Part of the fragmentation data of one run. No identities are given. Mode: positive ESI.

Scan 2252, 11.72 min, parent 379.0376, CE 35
309.9577 32
310.9442 100

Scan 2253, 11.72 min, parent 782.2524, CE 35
288.2276 12
350.9589 37
360.9016 11
538.2262 13
555.0839 14
570.4074 16
584.4713 8
613.7512 28
651.7238 12
686.3067 17
707.9062 89
725.1832 10
746.5482 47
752.9542 18
754.9327 17
759.5753 100
763.4993 71
764.3638 13

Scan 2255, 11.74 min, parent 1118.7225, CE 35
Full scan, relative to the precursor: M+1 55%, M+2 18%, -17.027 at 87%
1087.0005 100

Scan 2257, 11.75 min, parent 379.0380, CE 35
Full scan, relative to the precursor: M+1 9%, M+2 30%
309.9895 35
310.9851 100

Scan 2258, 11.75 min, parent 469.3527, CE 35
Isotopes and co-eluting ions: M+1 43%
219.0938 47
235.1823 43
252.7527 36
268.2081 22
313.9716 35
337.2084 36
338.2079 29
339.8982 43
352.2369 31
378.7356 28
394.8809 65
403.0271 38
410.2587 45
415.2307 46
422.4527 59
433.0057 59
451.1243 100
451.8398 64

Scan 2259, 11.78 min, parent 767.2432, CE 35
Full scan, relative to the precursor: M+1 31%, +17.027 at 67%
467.3836 34
468.9216 100
550.6464 29
579.0112 14
634.8693 22
635.8345 44
655.3907 57
722.1315 45

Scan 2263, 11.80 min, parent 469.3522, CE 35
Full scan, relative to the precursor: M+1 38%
253.1634 63
259.2118 23
282.9400 11
285.0562 32
298.2375 15
370.8976 16
385.1943 28
389.0871 11
390.2005 19
397.2221 20
405.9399 32
422.3586 14
423.1525 32
427.8910 12
441.2151 22
446.2380 15
450.8947 100
452.0453 30

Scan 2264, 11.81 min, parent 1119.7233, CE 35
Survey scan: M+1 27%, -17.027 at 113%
848.3711 34
981.6533 100
1021.2986 40
1092.0004 31

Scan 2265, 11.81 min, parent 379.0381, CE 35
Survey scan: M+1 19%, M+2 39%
309.9940 34
310.9977 100

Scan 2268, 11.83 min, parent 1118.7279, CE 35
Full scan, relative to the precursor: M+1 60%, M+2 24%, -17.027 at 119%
762.0593 100

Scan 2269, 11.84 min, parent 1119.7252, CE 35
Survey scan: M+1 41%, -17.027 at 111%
1001.8883 100

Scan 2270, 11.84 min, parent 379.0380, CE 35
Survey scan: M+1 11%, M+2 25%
310.1125 36
311.0352 100

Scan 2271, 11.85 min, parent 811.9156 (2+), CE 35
666.2082 13
667.1361 7
680.2643 50
680.8835 15
681.5425 7
723.0751 18
728.1981 7
736.8141 100
737.5378 62
788.5316 31
793.6555 7
794.4393 6
802.1927 7
1066.5386 9
1164.5090 9
1165.5653 18
1166.5953 10
1222.5621 7

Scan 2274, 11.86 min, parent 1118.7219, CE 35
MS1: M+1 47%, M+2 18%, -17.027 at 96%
502.5606 100

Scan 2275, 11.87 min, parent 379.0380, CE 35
310.1340 40
311.0266 100

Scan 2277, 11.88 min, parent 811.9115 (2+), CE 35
666.2673 16
666.9012 5
680.2750 58
681.0143 32
723.0517 27
728.0710 8
736.7479 100
737.5013 84
788.5848 29
794.2311 6
802.2631 9
1065.4951 5
1066.5500 9
1164.5043 8
1165.5419 21
1166.5659 13
1222.5416 12
1223.5591 6

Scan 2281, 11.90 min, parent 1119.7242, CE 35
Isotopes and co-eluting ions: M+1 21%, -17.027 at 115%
653.7538 37
660.3978 39
1055.6750 39
1087.6199 72
1101.5135 100

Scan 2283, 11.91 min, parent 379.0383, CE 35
310.0044 32
310.9834 100

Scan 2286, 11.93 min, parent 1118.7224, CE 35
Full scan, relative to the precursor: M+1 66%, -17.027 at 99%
1063.9698 100

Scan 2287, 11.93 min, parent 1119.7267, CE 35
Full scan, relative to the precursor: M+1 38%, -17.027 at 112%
664.2194 71
1023.1868 100

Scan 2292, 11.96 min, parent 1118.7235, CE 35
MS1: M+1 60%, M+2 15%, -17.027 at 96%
984.1188 100

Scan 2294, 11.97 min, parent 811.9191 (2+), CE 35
666.2425 9
667.0570 11
680.4071 71
681.4333 8
723.1608 17
728.6644 6
736.7502 100
737.4535 69
788.6456 35
793.6950 10
794.4835 7
802.1793 10
1066.5364 10
1164.6453 10
1165.5961 21
1166.5906 12
1222.4734 8
1223.6163 6

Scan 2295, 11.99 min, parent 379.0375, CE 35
310.0638 40
310.9654 100

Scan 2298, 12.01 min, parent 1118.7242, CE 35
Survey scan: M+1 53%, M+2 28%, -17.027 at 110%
623.6282 100

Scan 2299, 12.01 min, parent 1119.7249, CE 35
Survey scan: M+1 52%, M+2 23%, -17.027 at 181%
833.4849 42
907.2012 100

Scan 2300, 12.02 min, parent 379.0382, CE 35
310.0424 41
310.9636 100

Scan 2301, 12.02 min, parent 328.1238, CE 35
166.2026 100
284.1053 6

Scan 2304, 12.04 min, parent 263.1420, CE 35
86.1297 9
132.0959 100

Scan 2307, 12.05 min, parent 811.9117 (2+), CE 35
666.2650 8
680.4427 45
722.7650 7
723.6273 5
728.3365 5
736.9649 100
737.9827 8
788.5368 16
793.7057 4
802.0153 4
1066.4191 5
1164.5541 6
1165.5596 14
1166.5464 5
1222.6580 6

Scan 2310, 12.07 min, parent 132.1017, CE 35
86.1314 100

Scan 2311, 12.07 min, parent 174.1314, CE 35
90.0858 7
114.1305 15
128.0166 39
129.0952 9
130.0520 42
132.1629 32
142.1210 18
146.1888 34
157.1896 100

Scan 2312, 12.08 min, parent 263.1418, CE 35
86.2393 8
132.1579 100

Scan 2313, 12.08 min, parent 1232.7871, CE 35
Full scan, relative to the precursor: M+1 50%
1024.7562 27
1162.2367 100
1188.8192 13

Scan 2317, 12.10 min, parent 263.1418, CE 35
86.1410 8
132.1105 100

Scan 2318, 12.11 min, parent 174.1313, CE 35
102.1423 6
118.0218 14
126.0976 5
128.0916 32
130.0701 27
131.0610 5
132.1484 27
156.1209 100
159.1622 4

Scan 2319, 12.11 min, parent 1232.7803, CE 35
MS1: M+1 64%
625.9904 89
855.1211 18
856.7384 25
1040.5522 37
1100.4281 31
1157.7910 100

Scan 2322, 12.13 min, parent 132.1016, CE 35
86.1338 100

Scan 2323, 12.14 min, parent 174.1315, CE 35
85.9780 9
118.0921 13
129.1064 8
130.0778 24
132.1213 41
133.1370 10
146.1343 12
147.0967 4
156.0633 100
157.1514 100
159.0378 6
165.0643 4

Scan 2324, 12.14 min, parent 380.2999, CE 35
249.0897 12
311.9165 100

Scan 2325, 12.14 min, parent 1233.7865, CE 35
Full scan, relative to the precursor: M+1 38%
836.5305 100
855.6122 79

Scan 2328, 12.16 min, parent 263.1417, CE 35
132.1140 100

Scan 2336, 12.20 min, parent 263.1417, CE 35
86.2529 8
132.1035 100

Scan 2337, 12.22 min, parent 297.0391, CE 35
123.0614 4
136.0983 43
176.1562 7
241.1813 9
251.1391 15
251.9619 4
253.1875 4
256.1749 4
261.2363 8
265.2017 11
267.1304 4
278.9602 100
280.0455 13
281.0627 11

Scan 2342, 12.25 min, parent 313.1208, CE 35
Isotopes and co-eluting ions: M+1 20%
182.0806 100

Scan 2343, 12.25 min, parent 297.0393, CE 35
136.0928 35
166.1508 7
211.1663 6
252.2977 7
253.2980 4
255.0825 6
256.0403 8
265.2621 11
269.1688 14
279.2470 100
280.1205 13
281.1785 20

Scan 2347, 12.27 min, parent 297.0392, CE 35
136.0915 9
166.1978 5
251.0186 10
253.0400 5
259.2704 5
268.9333 4
278.9993 100
280.1360 14
281.2399 14

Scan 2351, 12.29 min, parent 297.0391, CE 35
136.1111 13
236.0111 8
239.1444 4
241.2480 6
251.0143 13
253.2793 5
254.9813 7
256.0224 6
261.2008 6
279.1887 100
280.1920 14
281.1119 12

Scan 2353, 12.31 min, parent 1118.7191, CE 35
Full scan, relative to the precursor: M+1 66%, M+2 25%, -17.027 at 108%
1100.5132 100

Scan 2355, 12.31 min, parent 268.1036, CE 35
136.0532 100

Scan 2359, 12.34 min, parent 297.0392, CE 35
139.0089 10
150.1689 9
165.9356 8
197.1494 7
215.1579 11
227.1212 13
237.0860 8
241.2999 7
251.0806 42
252.0598 16
253.1357 7
261.2623 28
265.1696 10
268.9090 12
273.2832 9
279.1874 100
279.9276 16
281.2426 48

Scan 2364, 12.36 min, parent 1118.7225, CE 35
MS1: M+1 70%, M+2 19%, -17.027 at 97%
1060.4174 100

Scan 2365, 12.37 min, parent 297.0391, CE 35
136.1451 17
137.1724 6
166.2120 5
181.1058 4
191.1601 6
205.1658 7
225.1732 4
238.0073 8
239.2146 6
251.1799 26
251.9893 8
253.0609 11
255.1428 8
265.0630 13
276.7467 13
279.1550 100
281.0516 25
288.1376 6

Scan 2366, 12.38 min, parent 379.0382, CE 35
310.0389 36
310.9647 100

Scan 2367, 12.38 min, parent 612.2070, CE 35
195.2314 12
196.1615 7
366.2629 10
367.3104 9
369.1782 6
370.3151 7
397.2577 30
398.3278 57
399.2937 84
400.3455 10
437.2037 9
438.2103 14
448.2606 15
449.2505 63
450.2346 100
451.3122 13
579.2781 29
580.2588 6

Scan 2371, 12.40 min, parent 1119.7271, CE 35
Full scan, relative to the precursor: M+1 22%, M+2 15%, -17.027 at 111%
683.9059 100
1075.9753 34

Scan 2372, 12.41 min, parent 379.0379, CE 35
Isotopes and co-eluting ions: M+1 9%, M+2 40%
309.9885 31
310.9865 100

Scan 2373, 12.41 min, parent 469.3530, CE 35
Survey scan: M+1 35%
168.2182 22
235.2541 21
271.9696 26
306.8994 19
317.1298 17
338.1575 14
340.1504 29
351.2681 100
358.7423 23
378.8743 24
389.1047 17
397.8993 59
403.3963 45
404.6924 36
428.1731 24
431.4325 20
450.7984 92
451.7351 75

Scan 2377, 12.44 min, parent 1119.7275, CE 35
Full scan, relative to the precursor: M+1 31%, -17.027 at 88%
600.2722 100
609.7852 32
782.1944 18
1006.3887 52
1021.5867 12
1092.3246 67

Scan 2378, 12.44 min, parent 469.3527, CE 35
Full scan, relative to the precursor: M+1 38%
199.1351 36
268.0182 20
282.1406 30
287.1060 87
308.0666 32
333.0260 80
338.0123 100
350.1455 73
350.9302 50
353.6919 35
373.9711 22
379.0188 66
403.4276 25
411.4538 25
434.2728 23
444.3126 22
451.0447 38
451.9577 51

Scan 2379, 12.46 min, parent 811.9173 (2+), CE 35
666.2940 15
667.1178 6
680.2619 51
681.0095 21
722.8000 12
723.5939 7
728.1804 6
736.8110 100
737.5260 48
788.3997 19
789.2009 11
793.6293 9
802.5383 6
1066.5626 9
1164.5249 8
1165.5725 23
1166.5353 10
1222.6183 10

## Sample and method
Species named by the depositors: Brassica oleracea var. capitata
Mass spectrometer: LTQ-FT (Thermo Fisher Scientific)
Sample: tissue: leaf; cultivar: Teruyoshi; organism: Brassica oleracea var. capitata
Project: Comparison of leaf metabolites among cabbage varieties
